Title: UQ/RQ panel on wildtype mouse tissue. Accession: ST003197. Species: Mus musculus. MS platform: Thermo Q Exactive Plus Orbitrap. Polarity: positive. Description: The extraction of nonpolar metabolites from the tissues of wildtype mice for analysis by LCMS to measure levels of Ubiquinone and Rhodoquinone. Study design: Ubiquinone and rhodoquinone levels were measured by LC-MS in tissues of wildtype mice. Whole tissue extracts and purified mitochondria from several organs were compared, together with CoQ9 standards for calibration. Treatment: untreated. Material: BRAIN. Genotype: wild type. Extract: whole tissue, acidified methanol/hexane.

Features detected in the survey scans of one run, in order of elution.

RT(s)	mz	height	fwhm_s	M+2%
228	775.557	6.0e4	6	-
228	900.571	3.2e4	4	-
228	701.567	2.8e4	12	-
229	850.553	4.4e4	10	-
229	606.549	3.3e4	22	-
229	803.564	2.5e4	32	-
230	902.592	4.6e4	4	-
230	684.201	3.2e4	121	-
230	882.603	3.0e4	4	-
230	868.530	3.2e4	29	-
230	906.609	3.0e4	10	-
230	907.510	2.6e4	5	-
231	903.573	3.4e4	5	-
231	909.546	3.3e4	5	-
231	831.554	3.2e4	19	-
231	875.503	3.1e4	6	-
232	773.589	6.7e4	8	-
232	764.525	5.3e4	12	-
233	726.543	3.8e4	18	-
233	748.548	8.8e4	7	-
233	806.255	7.2e4	5	-
233	876.551	4.3e4	4	-
234	882.615	7.9e4	5	-
234	848.556	5.4e4	9	-
234	749.540	4.6e4	8	-
234	665.461	2.5e4	52	-
234	844.531	9.1e4	33	-
234	764.600	9.0e4	5	-
234	721.569	7.3e4	14	-
234	872.550	6.7e4	9	-
234	819.585	6.0e4	37	-
234	802.575	4.5e4	9	-
234	635.546	3.1e4	8	-
235	862.616	7.3e4	6	-
235	888.566	5.9e4	3	-
235	730.436	3.4e4	12	-
236	764.607	8.9e4	9	-
236	782.273	6.6e4	14	-
236	822.594	5.4e4	6	-
236	604.539	4.2e4	9	-
237	862.637	1.0e5	11	-
237	761.302	9.1e4	15	-
237	761.819	6.7e4	12	-
237	821.588	5.6e4	13	-
237	880.512	5.0e4	10	-
237	734.300	4.9e4	15	-
237	623.504	4.7e4	22	-
237	801.682	3.8e4	5	-
237	887.571	8.6e4	6	-
237	761.215	4.5e4	12	-
237	688.507	3.9e4	8	-
237	712.497	2.6e4	9	-
238	696.506	7.9e4	5	-
238	743.576	4.1e4	15	-
238	729.424	3.1e4	8	-
238	773.588	9.0e4	9	-
238	635.452	3.3e4	5	-
239	775.610	1.1e5	15	-
239	761.876	8.7e4	15	-
239	767.564	8.6e4	51	-
239	824.610	4.4e4	18	-
239	930.777	3.8e4	11	-
239	606.554	3.4e4	21	-
239	882.601	5.0e4	8	-
239	900.748	4.5e4	9	-
239	689.552	3.9e4	6	-
241	761.359	6.7e4	16	-
241	749.550	4.4e4	12	-
241	671.498	9.0e4	5	-
241	822.612	7.8e4	10	-
241	955.793	6.1e4	14	-
241	886.765	3.9e4	8	-
241	692.520	2.7e4	4	-
241	601.474	2.6e4	3	-
241	761.123	2.6e4	10	-
242	900.742	4.4e4	8	-
242	782.330	5.1e4	9	-
242	863.622	3.1e4	7	-
242	844.518	2.5e4	7	-
243	721.562	4.8e4	6	-
243	841.560	3.8e4	3	-
243	823.608	3.7e4	8	-
244	708.485	8.2e4	2	-
244	902.757	7.2e4	15	-
244	800.617	6.9e4	11	-
244	858.617	6.1e4	4	-
244	621.442	5.4e4	16	-
244	673.524	3.9e4	6	-
244	826.591	2.6e4	4	-
245	938.457	2.8e4	7	-
245	665.464	6.1e4	14	-
245	652.549	6.0e4	5	-
245	647.509	4.8e4	6	-
245	684.206	2.8e4	6	-
245	729.425	2.8e4	5	-
245	891.649	2.7e4	4	-
246	606.460	7.1e4	5	-
246	742.580	5.7e4	5	-
246	645.497	4.6e4	5	-
246	670.509	3.7e4	5	-
247	658.503	9.1e4	13	52
247	682.497	3.3e4	6	-
247	630.473	2.6e4	5	-
247	614.481	8.2e4	18	-
247	600.472	8.1e4	23	-
247	648.390	8.1e4	2	-
247	694.523	3.4e4	4	-
248	629.513	5.0e4	4	-
248	674.501	4.1e4	8	-
248	632.639	4.0e4	15	-
248	752.068	3.6e4	5	-
248	876.667	3.5e4	11	-
248	650.483	2.9e4	6	-
248	890.652	2.9e4	11	-
248	764.536	1.1e5	5	-
248	688.519	8.9e4	15	-
249	878.502	6.1e4	9	-
249	699.516	5.3e4	9	-
249	665.007	5.2e4	12	-
249	724.532	4.6e4	7	-
249	701.543	4.4e4	4	-
249	907.546	3.8e4	8	-
249	918.700	3.0e4	5	-
250	606.472	6.6e4	9	-
250	616.466	4.9e4	28	-
250	800.569	4.8e4	2	-
250	743.552	3.7e4	9	-
250	881.656	3.3e4	3	-
250	936.553	3.0e4	2	-
250	644.500	1.1e5	21	-
250	693.539	7.0e4	9	-
250	694.027	5.6e4	13	-
250	723.045	5.3e4	13	-
250	714.537	5.2e4	5	-
250	619.962	5.2e4	11	-
250	659.516	3.7e4	9	-
250	613.513	3.3e4	13	-
250	892.678	2.8e4	4	-
250	631.361	2.8e4	7	-
251	686.541	1.1e5	13	-
251	818.587	8.3e4	3	-
251	635.482	8.0e4	5	-
251	670.523	7.5e4	15	-
251	742.567	6.1e4	22	-
251	684.565	4.7e4	3	-
251	626.483	4.6e4	7	-
251	689.525	4.4e4	11	-
251	781.082	4.2e4	7	-
251	858.529	3.9e4	6	-
251	864.668	3.3e4	5	-
251	795.438	3.0e4	5	-
251	956.723	2.8e4	5	-
251	608.473	3.7e4	9	-
251	641.483	2.6e4	8	-
252	619.457	8.9e4	10	-
252	705.493	3.4e4	7	-
252	617.461	3.0e4	12	-
253	648.482	1.1e5	13	-
253	654.487	9.2e4	3	-
253	612.509	8.3e4	14	-
253	852.630	6.2e4	7	-
253	771.604	5.6e4	6	-
253	604.458	5.5e4	12	-
253	610.502	4.8e4	11	-
253	606.971	4.2e4	14	-
253	841.681	3.0e4	6	-
253	741.566	2.7e4	5	-
253	874.650	2.5e4	5	-
253	930.651	2.5e4	7	-
253	707.025	8.9e4	12	-
253	794.088	5.8e4	11	-
253	701.404	4.8e4	6	-
253	694.544	4.0e4	4	-
253	810.105	3.7e4	9	-
253	917.700	3.7e4	4	-
253	692.528	3.6e4	6	-
253	633.992	3.4e4	12	-
253	839.125	3.0e4	9	-
253	713.543	3.0e4	7	-
253	904.699	2.8e4	7	-
253	927.680	2.5e4	4	-
254	603.966	1.1e5	14	-
254	764.556	1.0e5	6	-
254	880.648	6.2e4	9	-
254	649.492	5.2e4	13	-
254	865.665	3.9e4	5	-
254	928.626	3.8e4	3	-
254	879.291	2.8e4	8	-
254	618.483	2.6e4	12	-
255	812.622	1.1e5	3	-
255	700.544	1.0e5	15	-
255	685.387	9.0e4	11	-
255	736.044	7.8e4	12	-
255	674.515	6.0e4	10	-
255	884.684	5.7e4	13	-
255	698.535	4.9e4	4	-
255	653.561	3.6e4	8	-
255	888.635	3.2e4	15	-
255	957.733	3.2e4	4	-
255	989.717	3.1e4	5	-
255	931.658	3.0e4	10	-
255	943.703	2.8e4	9	-
255	879.605	2.6e4	4	-
255	686.403	2.5e4	17	-
255	721.571	9.9e4	3	-
255	643.505	9.3e4	2	-
255	843.698	7.7e4	6	-
255	823.105	4.9e4	11	-
255	640.556	4.7e4	7	-
255	622.550	3.7e4	6	-
255	636.592	3.6e4	4	-
256	810.116	2.8e4	4	-
256	852.123	2.6e4	11	-
256	774.629	9.5e4	2	-
256	633.493	8.6e4	12	-
256	816.639	7.8e4	5	-
256	753.542	6.9e4	3	-
256	644.601	6.2e4	4	-
257	619.597	5.2e4	5	-
258	840.657	8.7e4	10	-
258	687.472	8.1e4	2	-
258	624.548	4.8e4	9	-
258	654.566	4.8e4	6	-
258	660.499	3.6e4	6	-
258	743.584	3.5e4	4	-
258	650.545	3.1e4	6	-
258	887.661	3.1e4	4	-
258	677.450	2.8e4	2	-
258	872.613	2.8e4	8	-
258	869.722	8.5e4	3	-
258	735.571	8.3e4	8	-
258	866.665	7.4e4	9	-
258	867.671	7.1e4	14	-
258	642.509	6.9e4	11	-
258	909.693	6.6e4	10	-
258	652.557	6.3e4	12	-
258	770.610	6.2e4	3	-
258	776.555	6.0e4	4	-
258	714.550	5.8e4	7	-
258	870.712	5.4e4	6	-
258	912.716	5.3e4	8	-
258	881.649	5.1e4	8	-
258	842.651	4.9e4	6	-
258	911.716	4.9e4	17	-
258	680.589	4.7e4	6	-
258	883.685	4.6e4	7	-
258	956.733	4.6e4	11	-
258	885.696	4.5e4	11	-
258	818.595	4.4e4	5	-
258	630.499	4.0e4	14	-
258	982.754	3.9e4	9	-
258	668.594	3.9e4	5	-
258	696.603	3.6e4	10	-
258	916.696	3.4e4	6	-
258	873.621	3.4e4	7	-
258	955.707	3.2e4	7	-
258	900.695	2.9e4	6	-
258	983.744	2.8e4	7	-
258	981.736	2.5e4	6	-
258	993.757	2.5e4	6	-
259	896.711	8.1e4	11	-
259	638.573	7.5e4	9	-
259	868.675	7.4e4	17	-
259	620.609	5.5e4	6	-
259	908.697	5.0e4	13	-
259	654.578	4.8e4	9	-
259	663.014	4.2e4	12	-
259	924.720	4.1e4	4	75
259	994.763	4.0e4	4	-
259	789.634	4.0e4	7	-
259	966.741	3.5e4	4	-
259	635.448	3.0e4	8	-
259	989.703	2.9e4	9	-
259	678.578	2.6e4	2	-
259	619.413	6.7e4	3	-
259	692.033	5.4e4	10	-
259	624.559	4.7e4	8	-
259	938.726	4.5e4	9	-
259	892.701	4.4e4	10	-
259	739.632	4.3e4	9	-
259	671.529	3.8e4	13	-
259	695.607	3.8e4	10	-
259	766.531	3.7e4	7	-
259	984.760	3.6e4	12	-
259	845.595	3.4e4	4	-
259	876.654	3.3e4	9	-
259	649.536	3.2e4	6	-
259	692.575	2.9e4	4	-
259	767.643	2.8e4	4	-
260	852.645	1.1e5	7	-
260	853.712	5.6e4	3	-
260	710.594	4.7e4	4	-
260	671.544	2.9e4	6	-
260	605.545	2.7e4	4	-
261	629.606	5.5e4	8	-
261	721.054	5.1e4	9	-
261	793.668	4.4e4	5	-
261	642.211	3.7e4	4	-
261	983.725	2.6e4	5	-
261	931.684	2.6e4	7	-
261	632.619	5.9e4	4	-
261	869.704	5.3e4	4	-
261	779.095	4.6e4	6	-
261	939.727	3.5e4	8	-
261	990.730	3.4e4	4	-
261	645.501	3.2e4	8	-
261	857.706	3.0e4	5	-
261	815.663	2.9e4	5	-
261	615.501	2.7e4	2	-
262	836.132	1.0e5	6	-
262	897.731	5.6e4	12	-
262	882.695	4.6e4	3	-
262	636.562	4.4e4	6	-
262	639.579	3.6e4	8	-
262	974.730	3.3e4	7	-
262	985.753	2.5e4	5	-
262	981.723	2.5e4	4	-
263	865.158	7.4e4	6	-
263	750.606	7.0e4	6	-
263	685.548	5.6e4	6	-
263	940.736	4.1e4	14	-
263	668.609	3.5e4	7	-
263	950.756	3.5e4	10	-
263	942.729	3.0e4	7	-
263	695.445	2.9e4	3	-
263	803.646	1.0e5	2	-
263	616.611	6.2e4	6	-
263	712.575	4.9e4	3	-
263	918.733	3.9e4	5	-
263	971.735	3.7e4	6	-
263	698.542	3.6e4	4	-
263	605.536	2.9e4	12	-
263	959.723	2.9e4	14	-
263	640.594	2.5e4	6	-
263	621.537	2.5e4	10	-
264	664.619	1.1e5	5	-
264	757.602	4.9e4	4	-
264	936.727	4.7e4	11	-
264	919.573	3.1e4	4	-
264	954.734	2.8e4	5	-
264	622.531	2.7e4	4	-
264	893.692	1.0e5	3	-
264	752.645	3.7e4	4	-
264	948.752	3.3e4	4	-
264	883.718	3.1e4	4	-
264	873.734	3.1e4	4	-
264	923.194	2.9e4	5	-
264	945.736	2.7e4	4	-
265	844.662	4.8e4	4	-
265	894.173	3.9e4	6	-
265	926.761	3.5e4	3	-
265	650.562	2.7e4	3	-
266	703.567	4.9e4	4	-
266	860.630	4.4e4	4	-
266	652.566	4.1e4	5	-
266	969.752	3.1e4	10	-
266	615.623	5.2e4	22	-
266	635.455	2.5e4	2	-
267	799.572	5.8e4	3	-
267	923.733	5.4e4	7	-
267	920.729	4.6e4	14	-
267	771.623	3.7e4	6	-
267	773.442	2.5e4	4	-
267	727.594	4.2e4	3	-
267	717.529	3.4e4	4	-
267	695.612	3.3e4	4	-
267	737.639	3.2e4	4	-
269	934.740	1.1e5	2	-
269	610.612	1.1e5	4	-
269	608.573	1.0e5	11	-
269	911.733	1.0e5	2	-
269	680.612	9.4e4	2	-
269	772.630	9.0e4	5	-
269	908.723	8.0e4	4	-
269	611.618	7.0e4	2	-
269	722.626	4.6e4	10	-
269	889.645	1.1e5	5	-
269	600.611	9.4e4	6	-
269	900.771	8.8e4	9	-
269	617.606	8.7e4	2	-
269	605.405	3.9e4	2	-
270	639.613	1.0e5	4	-
270	956.717	8.9e4	6	-
270	741.588	8.8e4	7	-
270	843.634	1.0e5	3	-
270	738.510	7.0e4	3	-
270	619.434	4.5e4	6	-
271	901.718	6.2e4	11	-
271	689.522	6.1e4	5	-
271	677.478	5.9e4	4	-
272	891.685	1.2e5	4	-
272	613.519	5.4e4	4	-
272	969.738	1.1e5	5	-
272	954.788	9.5e4	6	-
272	861.638	9.3e4	4	-
272	716.561	9.2e4	6	-
273	957.718	1.1e5	7	-
273	636.623	1.1e5	7	-
273	983.734	1.1e5	4	-
273	903.760	9.5e4	2	-
